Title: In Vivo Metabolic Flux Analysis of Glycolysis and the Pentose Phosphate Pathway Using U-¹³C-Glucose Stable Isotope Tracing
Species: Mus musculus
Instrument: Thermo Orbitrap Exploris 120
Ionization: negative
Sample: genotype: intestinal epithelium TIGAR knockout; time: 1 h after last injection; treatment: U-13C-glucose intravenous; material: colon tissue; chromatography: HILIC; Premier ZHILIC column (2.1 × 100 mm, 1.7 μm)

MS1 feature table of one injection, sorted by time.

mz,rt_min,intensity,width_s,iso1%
453.3010,0.42,1.4e6,3,36
213.1861,0.42,1.2e6,3,-
239.1289,0.42,8.9e5,1,-
296.2311,0.42,7.4e5,3,-
337.2366,0.42,6.6e5,2,-
559.4726,0.42,5.2e5,2,-
630.3412,0.42,1.5e6,3,-
423.2516,0.42,1.2e6,5,-
759.5656,0.42,6.2e5,2,-
845.6091,0.42,4.6e5,2,-
320.2312,0.43,9.4e5,2,-
509.1976,0.43,4.5e5,4,-
269.1313,0.43,1.8e6,2,-
464.2781,0.43,6.3e5,4,-
280.1999,0.43,5.4e5,3,-
535.2136,0.43,2.3e5,2,-
121.0295,0.43,1.6e6,1,-
138.0197,0.43,1.4e6,1,-
197.1547,0.43,1.1e6,3,-
631.3446,0.43,4.4e5,3,-
255.1966,0.43,3.6e5,2,-
235.1703,0.43,3.2e5,1,-
249.1530,0.44,1.4e6,2,16
270.1346,0.44,6.7e5,2,-
556.3043,0.44,5.9e5,3,-
638.4404,0.44,4.3e5,3,-
507.1817,0.44,3.4e5,2,-
760.5692,0.44,3.2e5,2,-
381.2412,0.44,2.6e5,4,-
534.3203,0.44,2.5e5,1,-
778.5967,0.44,2.4e5,2,-
761.5816,0.44,1.7e6,5,-
507.2920,0.44,7.0e5,4,23
530.2890,0.44,6.0e5,4,-
277.1444,0.44,3.6e5,3,-
828.6120,0.44,3.2e5,3,-
135.8948,0.44,2.8e5,4,-
337.3111,0.44,2.8e5,2,-
774.5653,0.44,2.6e5,1,-
537.3195,0.44,2.5e5,3,-
810.5291,0.45,2.0e6,5,49
597.3966,0.45,3.2e5,4,-
248.1326,0.45,2.0e6,2,21
883.5340,0.45,1.6e6,5,46
552.2733,0.45,1.5e6,5,42
786.5290,0.45,1.0e6,5,-
185.1547,0.45,9.4e5,2,-
836.5410,0.45,8.1e5,5,38
243.1966,0.45,7.9e5,5,-
267.1967,0.45,7.6e5,4,-
275.1436,0.45,7.0e5,2,-
214.0986,0.45,5.1e5,1,-
664.4560,0.45,4.8e5,4,-
187.0877,0.45,4.7e5,1,-
634.4089,0.45,4.7e5,4,38
235.1373,0.45,4.6e5,2,-
451.2675,0.45,4.1e5,4,-
514.2631,0.45,3.5e5,3,-
265.1809,0.45,3.1e5,2,-
433.3324,0.45,3.0e5,4,-
532.3025,0.45,2.8e5,5,-
801.5843,0.45,2.6e5,2,-
854.6275,0.45,2.4e5,2,-
487.2442,0.45,2.4e5,3,-
441.3011,0.45,2.3e5,2,-
158.9390,0.45,2.2e5,5,-
375.2905,0.46,7.9e5,4,-
585.3515,0.46,7.8e5,3,-
437.2674,0.46,4.8e5,5,-
559.3045,0.46,4.0e5,5,-
804.6123,0.46,4.0e5,3,76
485.3270,0.46,3.9e5,4,-
311.2228,0.46,3.9e5,5,-
630.3775,0.46,3.8e5,3,-
784.5134,0.46,3.3e5,4,-
558.3334,0.46,3.2e5,4,-
504.2735,0.46,3.0e5,4,-
328.2130,0.46,2.7e5,2,-
628.1982,0.46,2.5e5,2,-
606.3414,0.46,2.4e5,2,-
241.1809,0.46,2.0e6,2,16
859.5341,0.46,1.4e6,5,-
812.5450,0.46,1.3e6,9,41
636.4247,0.46,8.5e5,4,-
610.4099,0.46,5.1e5,3,44
584.3580,0.46,3.5e5,3,-
632.3932,0.46,3.2e5,2,-
254.1398,0.46,3.0e5,7,-
822.5656,0.46,2.2e5,2,-
134.8947,0.47,1.8e6,6,-
529.2766,0.47,1.3e6,5,-
596.3936,0.47,6.6e5,5,-
808.5097,0.47,3.1e5,6,-
237.1088,0.47,2.6e5,3,-
823.5627,0.47,2.4e5,3,-
154.9474,0.47,2.2e5,3,-
835.5329,0.47,1.7e6,6,-
604.3625,0.47,1.4e6,6,-
480.2734,0.47,6.6e5,5,-
199.0070,0.47,6.4e5,2,-
